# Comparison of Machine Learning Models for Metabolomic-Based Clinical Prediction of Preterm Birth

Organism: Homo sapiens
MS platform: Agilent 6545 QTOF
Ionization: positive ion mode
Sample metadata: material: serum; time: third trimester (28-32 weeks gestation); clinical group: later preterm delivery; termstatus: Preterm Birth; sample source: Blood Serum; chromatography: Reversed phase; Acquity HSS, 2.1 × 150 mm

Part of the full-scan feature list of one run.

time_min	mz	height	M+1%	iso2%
1.01	152.069	1.5e3	-	-
1.01	172.040	6.9e2	-	-
1.02	169.035	3.9e3	-	-
1.02	241.154	2.4e3	-	-
1.02	178.107	2.3e3	-	-
1.02	280.138	2.2e3	-	-
1.02	186.112	2.1e3	-	-
1.02	216.170	7.9e2	-	-
1.02	100.075	7.6e2	-	-
1.02	320.157	7.3e2	-	-
1.02	60.055	7.2e2	-	-
1.02	170.079	6.7e2	-	-
1.02	182.080	1.9e3	-	-
1.02	291.104	1.2e3	-	-
1.02	181.058	6.3e2	-	-
1.03	150.058	1.5e3	-	-
1.03	198.073	1.4e3	-	-
1.03	232.118	1.0e3	-	-
1.03	204.124	8.5e2	-	-
1.03	199.110	4.3e3	-	-
1.03	186.087	3.9e3	-	-
1.03	176.127	1.4e3	-	-
1.03	240.083	1.2e3	-	-
1.03	128.071	1.1e3	-	-
1.03	208.069	8.9e2	-	-
1.03	173.042	8.7e2	-	-
1.03	141.067	7.5e2	-	-
1.03	187.108	7.1e2	-	-
1.03	158.082	6.4e2	-	-
1.03	174.115	6.2e2	-	-
1.04	130.049	4.4e3	-	-
1.04	72.081	2.2e3	-	-
1.04	192.086	1.7e3	-	-
1.04	217.068	1.3e3	-	-
1.04	190.107	9.9e2	-	-
1.04	188.128	9.4e2	-	-
1.04	262.127	9.4e2	-	-
1.04	133.079	6.3e2	-	-
1.04	219.083	6.2e2	-	-
1.04	210.112	6.1e2	-	-
1.04	214.070	2.7e3	-	-
1.04	156.063	1.3e3	-	-
1.04	216.097	9.8e2	-	-
1.04	217.118	8.8e2	-	-
1.04	223.081	8.6e2	-	-
1.04	151.047	7.8e2	-	-
1.04	172.097	7.5e2	-	-
1.04	129.065	6.5e2	-	-
1.05	260.113	1.9e3	-	-
1.05	229.118	1.4e3	-	-
1.05	86.096	1.3e3	-	-
1.05	168.064	1.0e3	-	-
1.05	294.153	8.2e2	-	-
1.05	134.027	7.7e2	-	-
1.05	244.078	7.2e2	-	-
1.05	206.102	6.2e2	-	-
1.06	324.127	1.4e3	-	-
1.06	202.107	1.4e3	-	-
1.06	184.058	1.2e3	-	-
1.06	231.083	1.2e3	-	-
1.06	213.036	2.7e3	-	-
1.06	220.117	1.8e3	-	-
1.06	289.088	8.2e2	-	-
1.06	228.084	7.7e2	-	-
1.06	205.068	6.4e2	-	-
1.07	188.092	1.1e3	-	-
1.07	176.092	8.3e2	-	-
1.07	200.089	7.5e2	-	-
1.07	104.070	7.6e2	-	-
1.08	146.081	1.2e3	-	-
1.08	187.058	1.9e3	-	-
1.08	143.081	1.7e3	-	-
1.11	229.067	4.2e3	-	-
1.12	122.081	2.8e3	-	-
1.12	154.047	2.2e3	-	-
1.14	98.984	1.7e3	-	-
1.14	153.065	6.3e2	-	-
1.14	215.052	4.2e3	-	-
1.15	131.929	1.3e3	-	-
1.17	156.036	1.3e3	-	-
1.17	172.956	7.0e2	-	-
1.17	182.950	7.0e2	-	-
1.17	249.107	6.4e2	-	-
1.17	112.530	2.4e3	-	-
1.17	238.013	1.9e3	-	-
1.17	209.059	1.6e3	-	-
1.17	223.048	1.2e3	-	-
1.18	188.000	9.7e2	-	-
1.19	104.039	9.8e2	-	-
1.19	81.009	7.3e2	-	-
1.20	112.990	8.7e2	-	-
1.20	103.022	2.1e3	-	-
1.21	137.019	8.1e2	-	-
1.22	215.068	1.2e3	-	-
1.23	269.054	3.3e3	-	-
1.23	157.083	2.5e3	-	-
1.23	192.979	2.4e3	-	-
1.23	924.012	2.2e3	-	-
1.23	86.517	1.3e3	-	-
1.23	114.024	8.5e2	-	-
1.23	286.044	8.5e2	-	-
1.23	140.068	3.3e3	-	-
1.23	193.997	1.2e3	-	-
1.23	158.044	1.1e3	-	-
1.23	94.504	1.1e3	-	-
1.23	132.003	8.4e2	-	-
1.23	136.048	8.1e2	-	-
1.23	191.971	8.0e2	-	-
1.24	66.004	1.5e3	-	-
1.24	270.107	9.0e2	-	-
1.24	154.085	7.8e2	-	-
1.25	156.063	1.7e3	-	-
1.25	324.127	1.7e3	-	-
1.25	196.041	1.1e3	-	-
1.25	313.080	1.0e3	-	-
1.25	391.076	7.4e2	-	-
1.25	208.068	7.4e2	-	-
1.25	163.063	2.9e3	-	-
1.25	221.032	2.6e3	-	-
1.25	205.067	1.8e3	-	-
1.25	219.083	1.4e3	-	-
1.25	140.031	1.1e3	-	-
1.25	240.084	8.2e2	-	-
1.25	315.000	6.8e2	-	-
1.25	212.999	6.6e2	-	-
1.26	199.113	4.5e3	-	-
1.26	299.028	1.7e3	-	-
1.26	230.063	1.7e3	-	-
1.26	162.075	1.4e3	-	-
1.26	126.053	1.1e3	-	-
1.26	187.108	1.0e3	-	-
1.26	299.195	9.8e2	-	-
1.26	308.132	9.1e2	-	-
1.26	332.126	9.1e2	-	-
1.26	217.097	8.6e2	-	-
1.26	143.118	7.9e2	-	-
1.26	194.618	7.7e2	-	-
1.26	176.127	7.6e2	-	-
1.26	219.017	6.9e2	-	-
1.26	119.036	6.8e2	-	-
1.27	231.083	4.3e3	13	-
1.27	208.153	4.0e3	10	-
1.27	186.112	3.7e3	-	-
1.27	216.097	2.9e3	-	-
1.27	148.096	2.8e3	-	-
1.27	184.058	2.4e3	-	-
1.27	104.052	2.4e3	-	-
1.27	176.091	2.2e3	-	-
1.27	203.138	2.1e3	-	-
1.27	152.031	2.0e3	-	-
1.27	191.018	1.8e3	-	-
1.27	100.075	1.5e3	-	-
1.27	198.037	1.5e3	-	-
1.27	174.991	1.5e3	-	-
1.27	216.123	1.4e3	-	-
1.27	102.055	1.3e3	-	-
1.27	219.099	1.2e3	-	-
1.27	318.077	1.2e3	-	-
1.27	114.091	1.2e3	-	-
1.27	246.097	1.1e3	-	-
1.27	305.083	1.1e3	-	-
1.27	337.062	1.0e3	-	-
1.27	200.101	9.9e2	-	-
1.27	113.031	9.7e2	-	-
1.27	102.127	9.1e2	-	-
1.27	84.044	9.0e2	-	-
1.27	146.117	8.9e2	-	-
1.27	201.123	8.8e2	-	-
1.27	167.088	8.7e2	-	-
1.27	99.092	8.6e2	-	-
1.27	219.147	8.2e2	-	-
1.27	149.106	8.2e2	-	-
1.27	318.118	8.0e2	-	-
1.27	158.091	7.9e2	-	-
1.27	293.169	7.9e2	-	-
1.27	224.062	7.7e2	-	-
1.27	339.138	7.5e2	-	-
1.27	359.044	7.1e2	-	-
1.27	388.228	7.0e2	-	-
1.27	144.065	6.7e2	-	-
1.27	174.077	6.7e2	-	-
1.27	202.107	4.5e3	15	-
1.27	119.048	4.4e3	8	-
1.27	213.123	4.3e3	16	-
1.27	91.054	4.0e3	-	-
1.27	190.107	3.3e3	13	10
1.27	260.112	3.3e3	-	-
1.27	147.043	3.2e3	-	-
1.27	95.048	3.0e3	-	-
1.27	344.132	3.0e3	17	-
1.27	311.195	2.8e3	22	-
1.27	232.117	2.4e3	-	-
1.27	124.075	2.1e3	-	-
1.27	172.096	2.0e3	-	-
1.27	173.042	1.9e3	-	-
1.27	287.649	1.9e3	-	-
1.27	96.044	1.9e3	-	-
1.27	284.169	1.6e3	-	-
1.27	152.069	1.6e3	-	-
1.27	110.059	1.5e3	-	-
1.27	234.097	1.5e3	-	-
1.27	288.145	1.4e3	-	-
1.27	198.112	1.4e3	-	-
1.27	204.064	1.4e3	-	-
1.27	158.117	1.3e3	-	-
1.27	138.090	1.3e3	-	-
1.27	210.111	1.3e3	-	-
1.27	204.123	1.3e3	-	-
1.27	242.100	1.3e3	-	-
1.27	312.111	1.3e3	-	-
1.27	247.078	1.2e3	-	-
1.27	227.138	1.1e3	-	-
1.27	244.125	1.1e3	-	-
1.27	206.102	1.1e3	-	-
1.27	160.097	1.1e3	-	-
1.27	267.057	1.1e3	-	-
1.27	248.112	1.0e3	-	-
1.27	114.054	9.9e2	-	-
1.27	143.032	9.9e2	-	-
1.27	139.049	9.4e2	-	-
1.27	171.112	9.4e2	-	-
1.27	200.125	9.0e2	-	-
1.27	222.132	8.8e2	-	-
1.27	198.159	8.7e2	-	-
1.27	227.102	8.7e2	-	-
1.27	233.099	8.5e2	-	-
1.27	126.065	8.4e2	-	-
1.27	216.170	8.4e2	-	-
1.27	326.122	7.8e2	-	-
1.27	278.158	7.8e2	-	-
1.27	405.025	7.5e2	-	-
1.27	222.095	7.0e2	-	-
1.27	293.242	7.0e2	-	-
1.27	246.139	6.9e2	-	-
1.27	230.110	6.9e2	-	-
1.27	386.199	6.6e2	-	-
1.27	381.135	6.6e2	-	-
1.27	171.148	6.5e2	-	-
1.27	124.043	6.3e2	-	-
1.27	226.107	6.3e2	-	-
1.27	310.145	6.2e2	-	-
1.27	184.107	6.1e2	-	-
1.27	245.072	6.1e2	-	-
1.28	174.122	2.2e3	-	-
1.28	241.154	2.1e3	-	-
1.28	128.070	1.7e3	-	-
1.28	302.120	1.6e3	24	-
1.28	153.040	1.5e3	-	-
1.28	190.053	1.3e3	-	-
1.28	259.128	1.3e3	-	-
1.28	156.101	1.2e3	-	-
1.28	139.073	1.1e3	-	-
1.28	160.106	1.0e3	-	-
1.28	231.047	8.8e2	-	-
1.28	214.107	8.8e2	-	-
1.28	196.096	8.6e2	-	-
1.28	247.140	8.4e2	-	-
1.28	236.112	7.7e2	-	-
1.28	190.143	7.6e2	-	-
1.28	234.132	7.2e2	-	-
1.28	228.123	7.2e2	-	-
1.28	231.135	7.2e2	-	-
1.28	170.080	6.7e2	-	-
1.28	275.120	6.6e2	-	-
1.28	172.133	6.5e2	-	-
1.28	261.110	6.3e2	-	-
1.28	188.007	6.1e2	-	-
1.28	245.150	6.1e2	-	-
1.28	276.143	4.5e3	17	-
1.28	188.128	3.5e3	-	-
1.28	180.101	2.9e3	-	-
1.28	188.091	2.0e3	-	-
1.28	236.998	1.5e3	-	-
1.28	305.120	9.5e2	-	-
1.28	206.138	9.4e2	-	-
1.28	316.136	9.4e2	-	-
1.28	261.093	9.0e2	-	-
1.28	230.138	8.6e2	-	-
1.28	132.065	8.5e2	-	-
1.28	250.127	7.8e2	-	-
1.28	159.113	7.2e2	-	-
1.28	181.056	7.1e2	-	-
1.28	225.123	6.1e2	-	-
1.29	217.068	4.5e3	-	-
1.29	276.215	3.9e3	14	-
1.29	138.052	1.7e3	-	-
1.29	245.099	1.4e3	-	-
1.29	151.047	1.1e3	-	-
1.29	89.071	9.6e2	-	-
1.29	117.109	8.3e2	-	-
1.29	110.070	6.3e2	-	-
1.29	214.068	2.9e3	-	-
1.29	153.064	1.1e3	-	-
1.30	162.017	1.1e3	-	-
1.30	140.107	7.1e2	-	-
1.30	209.089	6.5e2	-	-
1.30	170.012	9.6e2	-	-
1.30	323.027	6.6e2	-	-
1.31	159.027	1.8e3	-	-
1.31	172.040	1.3e3	-	-
1.31	193.973	1.0e3	-	-
1.31	244.993	2.4e3	-	-
1.31	176.029	9.2e2	-	-
1.31	234.999	8.9e2	-	-
1.32	159.063	1.8e3	-	-
1.32	124.507	7.2e2	-	-
1.33	156.138	2.8e3	13	-
1.34	229.068	4.0e3	-	-
1.34	337.040	1.1e3	-	-
1.36	201.072	1.2e3	-	-
1.38	213.036	2.1e3	-	-
1.38	274.175	6.7e2	-	-
1.40	259.024	6.4e2	-	-
1.40	112.530	9.8e2	-	-
1.41	143.081	2.6e3	-	-
1.42	97.969	7.3e2	-	-
1.43	192.978	1.8e3	-	-
1.43	244.079	8.5e2	-	-
1.44	188.000	9.5e2	-	-
1.45	269.053	1.5e3	-	-
1.45	137.019	7.5e2	-	-
1.45	88.932	7.4e2	-	-
1.46	133.033	2.8e3	-	-
1.47	94.504	9.0e2	-	-
1.48	86.517	1.6e3	-	-
1.48	172.059	1.3e3	-	-
1.48	117.054	8.8e2	-	-
1.48	219.017	7.8e2	-	-
1.49	146.117	6.2e2	-	-
1.49	154.030	7.0e2	-	-
1.50	143.117	6.6e2	-	-
1.50	175.059	6.6e2	-	-
1.51	249.027	1.3e3	-	-
1.52	162.997	8.4e2	-	-
1.52	174.112	8.4e2	-	-
1.52	176.029	9.9e2	-	-
1.52	224.127	6.8e2	-	-
1.53	213.123	1.7e3	-	-
1.54	215.088	2.4e3	-	-
1.54	316.136	2.2e3	-	-
1.55	191.023	8.7e2	-	-
1.56	250.104	1.2e3	-	-
1.56	291.069	1.1e3	-	-
1.56	189.007	1.1e3	-	-
1.56	280.091	1.1e3	-	-
1.56	216.054	9.2e2	-	-
1.56	365.140	8.7e2	-	-
1.57	176.066	3.4e3	-	-
1.57	154.083	1.9e3	-	-
1.57	327.094	8.0e2	-	-
1.57	282.190	6.8e2	-	-
1.57	312.119	6.1e2	-	-
1.58	243.083	2.9e3	-	-
1.59	262.096	9.5e2	-	-
1.59	128.070	2.6e3	-	-
1.60	108.042	4.0e3	-	-
1.60	109.076	1.6e3	-	-
1.60	86.060	1.2e3	-	-
1.60	163.047	1.1e3	-	-
1.61	261.093	2.9e3	-	-
1.61	148.096	9.4e2	-	-
1.61	170.078	1.4e3	-	-
1.61	145.033	7.7e2	-	-
1.62	242.099	7.1e2	-	-
1.62	102.127	8.8e2	-	-
1.63	212.089	2.4e3	-	-
1.63	138.053	1.7e3	-	-
1.63	260.112	6.2e2	-	-
1.65	167.079	1.1e3	-	-
1.65	219.148	7.2e2	-	-
1.65	234.133	6.5e2	-	-
1.65	182.079	2.0e3	-	-
1.65	160.107	7.3e2	-	-
1.66	200.061	1.5e3	-	-
1.66	201.073	9.9e2	-	-
1.69	141.959	3.8e3	-	-
1.69	182.985	1.0e3	-	-
1.69	241.067	1.2e3	-	-
1.70	150.052	1.8e3	-	-
1.71	187.058	4.6e3	9	-
1.72	153.065	2.8e3	-	-
1.72	204.122	1.5e3	-	-
1.72	203.088	9.8e2	-	-
1.72	88.076	1.4e3	-	-
1.72	245.099	1.3e3	-	-
1.73	98.025	7.9e2	-	-
1.73	225.122	7.2e2	-	-
1.73	185.078	2.2e3	-	-
1.74	152.069	2.1e3	-	-
1.74	146.117	8.2e2	-	-
1.74	200.127	7.6e2	-	-
1.74	183.062	6.2e2	-	-
1.75	184.058	2.6e3	-	-
1.75	166.047	8.5e2	-	-
1.76	175.059	3.0e3	-	-
1.76	213.073	2.7e3	15	-
1.76	323.063	7.1e2	-	-
1.77	162.036	1.5e3	-	-
1.77	179.079	7.7e2	-	-
1.78	216.055	2.0e3	-	-
